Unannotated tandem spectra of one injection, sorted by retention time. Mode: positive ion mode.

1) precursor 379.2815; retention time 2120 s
VS above 50% of base peak: 195.1007
S 20-50%: 196.1094 303.1897 345.0861 176.0692 185.0973 181.1681
M 5-20%: 184.1873 374.7378 176.0972 148.1149 195.2030 261.0909 346.3148 195.1632 151.9955 157.0051 176.2289 344.3783 277.7444 287.3332 193.8452

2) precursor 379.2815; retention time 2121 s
VS above 50% of base peak: 128.0429 144.0775
S 20-50%: 194.0903 206.0988
M 5-20%: 209.0633 206.1768 144.1164 250.2802 314.3333 208.1136 308.2921 182.7916 231.8653 264.0320 370.7758 128.1472 363.4222 336.6584
W below 5%: 100.1209 342.7865 346.2839

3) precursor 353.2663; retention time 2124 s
VS above 50% of base peak: 179.9435 178.9634 109.0728 208.9927
S 20-50%: 130.0589 289.1682 126.0723 314.2628 106.9862 179.0008 168.0745 167.0718 212.1589 243.1729
M 5-20%: 306.3549 244.0039 103.0575 104.9541 180.0977 181.2343 109.1107 209.1534 179.0941 307.0789 130.1576

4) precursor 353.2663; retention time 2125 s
VS above 50% of base peak: 105.0671
S 20-50%: 107.0670 190.0728
M 5-20%: 115.0512 253.1062 144.1575 334.9384 281.9666 209.0919 107.1040 286.1035 138.8522 146.1485
W below 5%: 334.9873 349.7011

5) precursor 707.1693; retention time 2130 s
VS above 50% of base peak: 482.2278 338.2088 347.0062 173.0271
S 20-50%: 486.1884 371.0734 414.0780 251.1682 197.0795 337.2072 131.0647 347.0994 315.2863 702.2822 407.2353 180.0831 222.0917 679.4300
M 5-20%: 110.0917 472.1960 352.2815 110.1132 308.9212 584.1908 269.7070 338.3729 344.7963 285.1858

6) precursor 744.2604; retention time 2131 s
VS above 50% of base peak: 168.0796 329.9372 459.9457 569.8323
S 20-50%: 402.2404 281.0459 387.9229 180.9098 436.2098 282.0510 208.0373 270.7651 333.9654 481.9763 241.9507 281.0727 269.1466
M 5-20%: 576.1855 677.5458 606.9045 706.8451 461.5642 657.9733 242.1447 707.2098 269.0257 569.9510 574.6097

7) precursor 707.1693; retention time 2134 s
VS above 50% of base peak: 364.1965 258.0343 292.2641 249.1449 371.1711
S 20-50%: 196.1094 172.0545 166.0817 327.9225 678.4698 137.0182 639.2375 177.0899 267.9861 249.1781 690.2568 530.4758 315.2430 156.9590 283.2466 504.8623 192.1958 177.1535 416.3667 237.9409 679.3993 404.9241 328.9848

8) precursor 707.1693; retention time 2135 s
VS above 50% of base peak: 132.0812 205.1109 107.0832 211.9883 187.1476 274.1577
S 20-50%: 640.3932 163.1068 348.2161 504.6028 395.1213 255.2547 263.2717 371.3978 455.6797 537.7877 168.9814 639.6047 259.9174 299.0525 504.6673
M 5-20%: 617.3813 490.6612 116.9121 186.7858 204.1179 682.6544 586.6319

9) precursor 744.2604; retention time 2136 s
VS above 50% of base peak: 133.0101
S 20-50%: 272.9546 278.7149
M 5-20%: 182.0787 349.0195 615.0489 202.9414 133.1203 501.9301 133.0738 726.4050 261.1280 614.2495 141.8168 438.3847 527.7972 225.8151 361.2224 198.2497 321.1662 269.9917 270.2899 357.9389 688.1833
W below 5%: 497.9599 270.7877 317.7234 582.9820

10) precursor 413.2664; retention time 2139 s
VS above 50% of base peak: 189.0146 225.0763
S 20-50%: 184.1680 152.0311 221.1048 324.7138 374.9470 344.8995 144.9405 280.1049 391.9612
M 5-20%: 189.0611 380.7180 194.1029 256.1466 225.1268 375.1642 162.7941 100.0254 136.0888 345.3611 362.9273 353.9383 340.8590 212.0223 120.8641

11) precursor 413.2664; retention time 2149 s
VS above 50% of base peak: 161.0935 111.1148
S 20-50%: 301.1381 262.1191 112.1443 136.1107 158.0795 319.1864 112.9879 201.0073
M 5-20%: 267.9870 161.1409 161.0580 330.6796 196.0893 153.8729 319.8821 319.2740 180.8876 107.9928 262.2177 113.0388 129.1680 199.2167 267.9477 274.7751 204.1100 383.4718

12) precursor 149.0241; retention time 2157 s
VS above 50% of base peak: 105.0695
M 5-20%: 111.0630 134.0572 105.1379
W below 5%: 143.8968 107.9696

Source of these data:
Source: Mostuea brunonis
MS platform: Agilent 6530 QTOF
Preparation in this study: Stem alkaloid extract analysed on an Agilent 6530 QTOF.
Run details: material: stem; method: Agilent 6530 QTOF; extract: alkaloid extract
Project: Mostuea brunonis stem alkaloid extract
